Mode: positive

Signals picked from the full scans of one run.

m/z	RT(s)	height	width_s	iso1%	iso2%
682.615	1044	3.6e1	3	-	-
573.485	1044	3.4e1	5	-	-
466.418	1044	1.6e1	4	-	-
565.507	1045	5.4e1	14	-	-
591.527	1045	5.2e1	5	-	-
551.499	1045	3.9e1	22	-	-
487.341	1045	3.1e1	6	-	-
440.399	1045	1.1e1	4	-	-
603.517	1045	6.5e1	5	-	-
686.599	1045	5.3e1	6	-	-
635.588	1045	4.7e1	3	-	-
691.635	1045	3.4e1	7	-	-
442.283	1045	2.7e1	8	-	-
507.427	1045	2.1e1	7	-	-
539.496	1046	4.6e1	4	-	-
684.591	1046	3.7e1	5	-	-
760.691	1046	1.9e1	3	-	-
678.628	1046	6.5e1	5	-	-
560.479	1046	5.3e1	16	-	-
689.620	1046	3.7e1	7	-	-
744.692	1046	2.8e1	2	-	-
707.657	1046	2.1e1	3	-	-
558.467	1047	3.2e1	6	-	-
506.438	1047	2.9e1	5	-	-
555.536	1047	2.7e1	4	-	-
824.477	1047	2.1e1	6	-	-
682.591	1047	4.2e1	6	-	-
598.472	1047	3.3e1	5	-	-
710.626	1047	2.6e1	4	-	-
670.575	1048	4.8e1	3	-	-
675.603	1048	3.9e1	3	-	-
700.622	1048	3.9e1	4	-	-
512.493	1048	3.5e1	3	-	-
533.436	1048	2.8e1	5	-	-
542.510	1048	2.8e1	3	-	-
359.223	1048	1.7e1	3	-	-
234.959	1048	1.0e1	3	-	-
649.601	1048	4.6e1	8	-	-
575.491	1048	4.5e1	4	-	-
600.500	1048	4.4e1	12	-	-
551.488	1048	4.0e1	5	-	-
229.136	1048	3.8e1	10	-	-
597.576	1048	3.3e1	6	-	-
671.567	1048	2.9e1	3	-	-
667.653	1048	2.3e1	7	-	-
574.490	1049	4.8e1	3	-	-
534.459	1049	4.6e1	3	-	-
659.576	1049	3.1e1	2	-	-
681.644	1049	2.9e1	6	-	-
687.618	1049	2.4e1	4	-	-
605.859	1049	2.2e1	8	-	-
497.454	1049	1.3e1	3	-	-
495.440	1049	1.3e1	4	-	-
440.921	1049	1.0e1	4	-	-
539.504	1049	4.0e1	8	-	-
643.556	1049	2.8e1	5	-	-
259.144	1049	1.8e1	11	-	-
674.601	1050	6.7e1	23	-	-
637.591	1050	4.8e1	4	-	-
362.915	1050	4.1e1	5	-	-
732.669	1050	3.9e1	3	-	-
670.564	1050	3.6e1	6	-	-
655.544	1050	3.4e1	8	-	-
542.523	1050	3.3e1	4	-	-
746.677	1050	2.3e1	5	-	-
802.697	1050	2.3e1	4	-	-
519.429	1050	2.1e1	5	-	-
136.025	1050	1.5e1	8	-	-
540.515	1050	5.8e1	8	-	-
548.471	1050	5.7e1	5	-	-
561.472	1050	3.8e1	10	-	-
441.275	1051	6.7e1	8	-	-
588.505	1051	5.8e1	8	-	-
672.584	1051	5.3e1	19	-	-
645.561	1051	5.2e1	4	-	-
1221.649	1051	2.4e1	4	-	-
527.501	1051	2.2e1	8	-	-
147.938	1051	1.5e1	2	-	-
605.530	1051	6.7e1	13	-	-
579.521	1051	6.5e1	43	-	-
593.538	1051	6.2e1	5	-	-
644.566	1051	6.2e1	10	-	-
688.613	1051	5.4e1	16	-	-
577.506	1051	4.5e1	7	-	-
583.559	1051	4.2e1	5	-	-
478.396	1051	1.8e1	8	-	-
550.498	1052	6.4e1	13	-	-
536.482	1052	6.2e1	10	-	-
581.536	1052	5.3e1	6	-	-
614.511	1052	5.0e1	5	-	-
553.509	1052	4.4e1	8	-	-
508.915	1052	1.9e1	4	-	-
766.691	1052	1.4e1	4	-	-
548.480	1052	6.1e1	12	-	-
656.551	1052	4.2e1	5	-	-
611.592	1052	3.8e1	7	-	-
512.483	1052	3.4e1	8	-	-
1022.581	1052	3.2e1	3	-	-
537.878	1052	2.7e1	7	-	-
304.293	1052	1.1e1	3	-	-
656.564	1053	5.5e1	11	-	-
674.593	1053	5.2e1	7	-	-
569.537	1053	4.1e1	6	-	-
629.536	1053	3.9e1	6	-	-
615.520	1053	3.6e1	7	-	-
508.447	1053	3.6e1	8	-	-
698.613	1053	3.5e1	4	-	-
521.445	1053	2.1e1	5	-	-
576.509	1053	6.8e1	4	-	-
613.489	1053	2.5e1	5	-	-
544.443	1053	2.5e1	4	-	-
574.496	1054	6.4e1	5	-	-
617.532	1054	5.3e1	8	-	-
601.503	1054	4.4e1	4	-	-
665.628	1054	3.9e1	6	-	-
575.488	1054	3.7e1	7	-	-
700.608	1054	3.6e1	6	-	-
535.465	1054	2.7e1	6	-	-
102.098	1054	2.2e1	11	-	-
494.438	1054	2.1e1	3	-	-
873.671	1054	1.1e1	3	-	-
690.634	1054	6.1e1	4	-	-
619.551	1054	5.2e1	3	-	-
102.131	1054	4.5e1	5	-	-
525.484	1054	2.7e1	3	-	-
559.457	1054	2.7e1	5	-	-
482.433	1054	2.4e1	8	-	-
562.487	1055	6.0e1	4	-	-
621.570	1055	5.1e1	6	-	-
641.527	1055	2.9e1	10	-	-
696.606	1055	2.7e1	6	-	-
555.539	1055	2.6e1	5	-	-
554.519	1055	5.7e1	6	-	-
609.564	1055	4.9e1	8	-	-
704.642	1055	4.7e1	2	-	-
597.559	1055	3.8e1	5	-	-
521.453	1055	2.3e1	5	-	-
468.426	1055	1.3e1	5	-	-
186.148	1056	4.1e1	7	-	-
524.489	1056	3.3e1	3	-	-
462.825	1056	2.2e1	2	-	-
197.974	1056	1.9e1	6	-	-
229.134	1056	3.8e1	4	-	-
679.643	1056	2.9e1	5	-	-
546.470	1056	2.7e1	6	-	-
480.427	1056	2.0e1	3	-	-
186.143	1057	4.4e1	6	-	-
105.960	1057	3.8e1	4	-	-
666.767	1057	3.7e1	7	-	-
622.383	1057	3.2e1	5	-	-
760.688	1057	1.9e1	4	-	-
717.640	1057	1.7e1	4	-	-
616.534	1057	6.0e1	4	-	-
654.554	1057	4.6e1	7	-	-
615.510	1057	3.1e1	6	-	-
326.863	1057	3.0e1	6	-	-
593.525	1058	4.9e1	4	-	-
530.803	1058	2.9e1	6	-	-
599.483	1058	2.8e1	5	-	-
124.089	1058	1.7e1	4	-	-
590.515	1058	6.2e1	4	-	-
726.620	1058	2.8e1	6	-	-
572.479	1058	2.8e1	7	-	-
610.574	1059	5.5e1	4	-	-
273.155	1059	4.1e1	4	-	-
714.609	1059	3.0e1	5	-	-
530.814	1059	3.0e1	7	-	-
294.930	1059	1.7e1	4	-	-
421.310	1059	1.6e1	6	-	-
938.692	1059	6.3e1	10	-	-
589.504	1059	3.7e1	4	-	-
539.498	1059	2.6e1	2	-	-
1007.671	1059	2.0e1	3	-	-
877.783	1060	4.8e1	3	-	-
622.403	1060	4.8e1	8	-	-
1142.624	1060	4.3e1	5	-	-
1382.602	1060	3.6e1	9	-	-
1217.689	1060	3.3e1	4	-	-
573.477	1060	3.2e1	3	-	-
499.876	1060	1.8e1	6	-	-
741.825	1060	6.2e1	8	-	-
1178.684	1060	6.1e1	8	-	-
554.530	1060	4.8e1	4	-	-
540.514	1060	4.3e1	4	-	-
613.503	1060	3.7e1	6	-	-
532.454	1060	3.2e1	4	-	-
586.498	1060	2.7e1	8	-	-
839.756	1060	2.4e1	9	-	-
1518.559	1060	2.0e1	6	-	-
1110.698	1061	6.5e1	4	-	-
1246.659	1061	5.4e1	6	-	-
1314.629	1061	4.6e1	4	-	-
602.526	1061	4.5e1	5	-	-
1074.642	1061	4.1e1	6	-	-
598.573	1061	3.7e1	6	-	-
977.691	1061	3.5e1	10	-	-
1221.640	1061	3.4e1	8	-	-
732.690	1061	2.8e1	3	-	-
544.450	1061	2.1e1	5	-	-
338.322	1061	1.7e1	3	-	-
504.409	1061	1.6e1	4	-	-
734.733	1061	6.5e1	12	-	-
945.757	1061	5.6e1	11	-	-
603.517	1061	4.7e1	11	-	-
1006.671	1061	4.4e1	9	-	-
1022.570	1061	3.9e1	6	-	-
569.558	1061	2.5e1	4	-	-
1414.524	1061	1.9e1	5	-	-
1179.643	1061	1.7e1	5	-	-
616.522	1062	6.4e1	3	-	-
621.407	1062	6.2e1	5	-	-
673.845	1062	5.9e1	8	-	-
809.802	1062	5.8e1	12	-	-
661.570	1062	4.5e1	3	-	-
1149.713	1062	3.5e1	6	-	-
560.462	1062	3.0e1	3	-	-
568.533	1062	6.4e1	6	-	-
674.608	1062	6.0e1	8	54	-
564.505	1062	6.0e1	5	-	-
652.613	1062	5.4e1	4	-	-
706.632	1062	5.1e1	5	-	-
637.602	1062	4.5e1	4	-	-
728.682	1062	2.9e1	5	-	-
326.867	1062	2.7e1	6	-	-
533.438	1062	2.2e1	4	-	-
556.552	1062	2.0e1	3	-	-
1247.653	1062	1.8e1	5	-	-
1178.662	1063	4.8e1	8	-	-
588.508	1063	4.8e1	4	-	-
1081.729	1063	4.4e1	7	-	-
526.494	1063	3.7e1	8	-	-
651.612	1063	3.6e1	4	-	-
645.546	1063	3.2e1	4	-	-
242.920	1063	3.1e1	5	-	-
643.550	1063	2.6e1	5	-	-
1450.593	1063	2.5e1	3	-	-
760.742	1063	2.3e1	7	-	-
462.835	1063	2.3e1	6	-	-
528.507	1063	1.9e1	8	-	-
494.437	1063	1.9e1	9	-	-
662.600	1063	6.7e1	4	-	-
548.479	1063	4.8e1	6	-	-
551.490	1063	3.5e1	3	-	-
802.728	1064	6.8e1	12	-	-
605.862	1064	6.4e1	5	-	-
583.560	1064	3.7e1	6	-	-
522.458	1064	3.6e1	11	-	-
553.511	1064	3.6e1	3	-	-
612.496	1064	3.6e1	5	-	-
1142.617	1064	3.3e1	5	-	-
539.505	1064	3.3e1	5	-	-
598.579	1064	3.1e1	4	-	-
597.565	1064	3.1e1	5	-	-
698.608	1064	2.9e1	4	-	-
975.719	1064	2.5e1	4	-	-
1075.657	1064	1.7e1	3	-	-
554.524	1064	5.6e1	7	-	-
673.834	1064	5.2e1	3	-	-
704.645	1064	4.3e1	5	-	-
565.509	1064	4.2e1	11	-	-
577.499	1064	3.8e1	10	-	-
556.529	1064	2.8e1	4	-	-
576.501	1065	6.2e1	4	-	-
593.537	1065	5.2e1	7	-	-
663.604	1065	4.9e1	5	-	-
702.628	1065	4.3e1	6	-	-
613.497	1065	4.0e1	4	-	-
623.586	1065	3.9e1	3	-	-
614.526	1065	3.5e1	5	-	-
510.468	1065	3.5e1	5	-	-
1149.697	1065	3.4e1	7	-	-
621.396	1065	6.2e1	3	-	-
538.499	1065	5.5e1	5	-	-
549.467	1065	4.3e1	4	-	-
661.587	1065	4.1e1	5	-	-
617.548	1065	3.6e1	4	-	-
480.406	1065	2.4e1	5	-	-
532.442	1065	2.3e1	4	-	-
644.550	1066	5.9e1	11	-	-
588.511	1066	4.9e1	3	-	-
670.580	1066	4.7e1	10	-	-
601.486	1066	3.8e1	4	-	-
522.467	1066	3.6e1	4	-	-
560.477	1066	3.5e1	5	-	-
413.254	1066	2.9e1	4	-	-
698.596	1066	2.6e1	3	-	-
519.435	1066	2.2e1	2	-	-
536.480	1066	5.5e1	4	-	-
595.549	1066	4.9e1	9	-	-
656.565	1066	4.6e1	5	-	-
700.615	1066	4.4e1	7	-	-
537.484	1066	3.9e1	6	-	-
567.524	1066	3.7e1	5	-	-
441.281	1066	3.6e1	4	-	-
533.441	1066	2.7e1	3	-	-
589.495	1067	5.7e1	4	-	-
581.534	1067	5.4e1	8	-	-
535.460	1067	3.2e1	8	-	-
508.449	1067	3.0e1	3	-	-
686.601	1067	4.3e1	9	-	-
651.613	1068	3.9e1	3	-	-
731.624	1068	2.8e1	4	-	-
313.889	1069	5.5e1	3	-	-
137.969	1070	6.3e1	3	-	-
121.965	1070	3.9e1	2	-	-
389.792	1070	3.4e1	3	-	-
124.962	1070	3.1e1	10	-	-
178.990	1070	4.2e1	4	-	-
158.004	1071	6.7e1	4	-	-
156.973	1071	5.3e1	6	-	-
108.965	1071	2.3e1	6	-	-
212.881	1072	3.2e1	4	-	-
117.939	1072	1.7e1	3	-	-
139.469	1072	1.6e1	5	-	-
229.926	1072	1.6e1	4	-	-
283.903	1073	4.0e1	6	-	-
546.617	1073	3.3e1	3	-	-
458.703	1073	3.1e1	4	-	-
426.744	1073	2.1e1	4	-	-
253.901	1073	6.2e1	5	-	-
370.810	1073	4.0e1	4	-	-
174.958	1073	3.5e1	4	-	-
133.934	1073	2.8e1	3	-	-
217.857	1073	2.5e1	5	-	-
211.891	1073	2.3e1	4	-	-
166.981	1073	1.2e1	5	-	-
446.698	1074	3.1e1	2	-	-
245.850	1074	2.5e1	3	-	-
280.898	1074	2.2e1	5	-	-
448.688	1074	2.0e1	4	-	-
363.772	1074	1.6e1	4	-	-
358.795	1074	3.8e1	5	-	-
199.980	1075	2.9e1	3	-	-
163.992	1075	1.7e1	9	-	-
596.631	1075	9.1e0	4	-	-
141.002	1075	1.9e1	6	-	-
184.981	1076	4.2e1	6	-	-
494.773	1076	2.2e1	3	-	-
375.777	1076	2.1e1	4	-	-
112.963	1076	5.8e1	21	-	-
140.963	1076	3.6e1	8	-	-
110.523	1076	3.1e1	15	-	-
294.853	1076	1.9e1	5	-	-
398.740	1076	1.0e1	5	-	-
115.973	1077	4.0e1	5	-	-
102.020	1077	2.8e1	11	-	-
199.985	1077	2.6e1	5	-	-
146.975	1077	2.4e1	6	-	-
127.966	1077	1.2e1	7	-	-
330.784	1077	1.1e1	3	-	-
417.768	1077	1.0e1	5	-	-
275.877	1077	6.3e1	5	-	-
142.968	1077	6.1e1	6	-	-
169.979	1077	6.0e1	9	-	-
408.767	1077	5.7e1	7	-	-
145.935	1077	4.0e1	5	-	-
183.981	1077	2.5e1	5	-	-
163.986	1077	2.5e1	5	-	-
406.756	1077	1.2e1	4	-	-
139.001	1078	1.6e1	4	-	-
136.465	1078	1.9e1	10	-	-
276.890	1078	1.8e1	4	-	-
109.023	1078	1.4e1	6	-	-
159.969	1079	6.0e1	24	-	-
171.991	1079	5.8e1	9	-	-
144.987	1079	3.0e1	7	-	-
130.012	1079	2.0e1	6	-	-
180.988	1079	1.7e1	9	-	-
103.961	1079	1.5e1	7	-	-
155.969	1079	1.2e1	5	-	-
410.762	1079	2.6e1	4	-	-
451.759	1079	1.6e1	3	-	-
148.472	1079	1.3e1	8	-	-
147.970	1080	6.0e1	16	-	-
570.661	1080	1.4e1	4	-	-
176.972	1080	1.3e1	6	-	-
379.837	1080	1.2e1	3	-	-
648.591	1080	1.0e1	4	-	-
173.961	1080	9.1e0	4	-	-
414.727	1080	4.4e1	3	-	-
293.840	1080	3.3e1	6	-	-
260.868	1080	2.4e1	5	-	-
138.990	1081	2.3e1	6	-	-
191.928	1081	1.1e1	4	-	-
338.827	1081	4.6e1	5	-	-
210.918	1081	3.0e1	9	-	-
185.961	1081	2.9e1	10	-	-
131.929	1081	2.2e1	5	-	-
127.459	1081	1.8e1	14	-	-
153.953	1081	1.7e1	6	-	-
127.970	1081	1.6e1	5	-	-
143.043	1081	1.0e1	8	-	-
263.856	1082	2.2e1	4	-	-
206.429	1082	1.7e1	6	-	-
133.973	1082	1.7e1	6	-	-
305.864	1083	3.8e1	4	-	-
410.747	1083	3.1e1	11	-	-
386.815	1083	1.8e1	7	-	-
111.022	1083	5.9e1	5	-	-
115.971	1083	3.9e1	18	-	-
